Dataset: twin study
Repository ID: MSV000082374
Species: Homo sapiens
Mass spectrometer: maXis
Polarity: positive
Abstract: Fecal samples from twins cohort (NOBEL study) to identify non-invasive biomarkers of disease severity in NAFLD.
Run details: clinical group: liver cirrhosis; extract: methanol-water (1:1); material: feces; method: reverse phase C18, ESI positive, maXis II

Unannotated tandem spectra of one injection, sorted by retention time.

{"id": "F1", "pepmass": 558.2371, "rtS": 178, "peak_mz": [120.0810,121.0881,124.0757,138.0889,156.0078,180.1017,181.1043,256.0719,259.1075,260.1105,303.1702,304.1726,305.1884,367.1646,431.1400,432.1581,433.1514,556.2224], "I": [308,244,567,237,278,10000,1030,288,414,202,8452,1544,675,370,503,214,340,475]}

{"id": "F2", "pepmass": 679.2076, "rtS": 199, "peak_mz": [171.0348,251.0263,266.0095,269.0307,281.0309,285.0300,287.0431,295.0518,299.0446,333.0966,343.1095,351.1089,359.0834,369.1193,377.0896,378.0946,395.1034,679.2054], "I": [1605,1176,1011,2971,986,1100,3667,1744,1151,1049,961,3174,1251,3982,10000,1517,4172,9316]}

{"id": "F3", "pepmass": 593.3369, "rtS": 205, "peak_mz": [125.0890,138.0759,144.0789,166.0845,180.1012,181.1050,211.1271,273.1587,285.1598,303.1689,304.1704,335.1837,343.1639,345.1874,468.2505,511.2348,529.2226,547.2360], "I": [607,496,551,515,10000,570,570,607,717,4485,1177,570,680,1121,643,533,588,717]}

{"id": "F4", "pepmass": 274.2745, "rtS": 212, "peak_mz": [88.0717,88.0961,91.0508,98.9714,106.0860,125.0453,148.9676,171.1126,187.1085,190.0961,200.9751,231.0388,256.2649,261.1437,274.2755], "I": [1193,659,494,515,453,555,720,515,494,576,473,453,370,453,10000]}

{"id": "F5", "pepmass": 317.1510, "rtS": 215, "peak_mz": [81.0672,83.0827,96.0803,108.0842,120.0792,124.0766,149.0539,169.0373,180.0245,180.1004,182.1089,206.0396,222.0424,230.0820,236.0639,242.0708,258.0695,303.1684], "I": [1041,1538,1131,1493,2444,3755,1538,1222,1086,10000,1086,1041,2489,1583,1538,1946,2126,2172]}

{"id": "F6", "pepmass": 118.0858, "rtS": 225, "peak_mz": [113.9641,118.0882], "I": [1510,10000]}

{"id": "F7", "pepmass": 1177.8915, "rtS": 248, "peak_mz": [149.1308,161.1312,162.1351,173.1348,181.1207,189.1604,195.1436,275.2000,339.2629,340.2736,357.2798,358.2832,375.2911,393.3090,749.5648,767.5842,785.5931,786.5920], "I": [260,722,303,380,438,399,279,635,438,279,10000,2700,1006,308,284,356,1002,669]}

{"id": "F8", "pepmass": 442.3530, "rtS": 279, "peak_mz": [81.0664,83.0730,85.0300,86.0312,95.0844,103.0360,151.0203,165.0883,198.1266,228.9391,242.1976,245.2261,281.2235,297.2562,351.1447,385.2128,417.0305,442.3547], "I": [477,437,1531,875,417,537,477,537,517,437,576,497,656,497,636,596,437,10000]}

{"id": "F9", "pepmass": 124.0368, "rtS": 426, "peak_mz": [80.0557,115.9613,124.0340], "I": [6524,3478,10000]}

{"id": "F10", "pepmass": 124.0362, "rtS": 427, "peak_mz": [84.0587,90.9494,124.0356], "I": [1935,903,10000]}

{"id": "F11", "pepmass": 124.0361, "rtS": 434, "peak_mz": [84.9487,124.0357], "I": [2559,10000]}

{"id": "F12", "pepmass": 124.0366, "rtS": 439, "peak_mz": [112.0279,124.0383], "I": [3296,10000]}
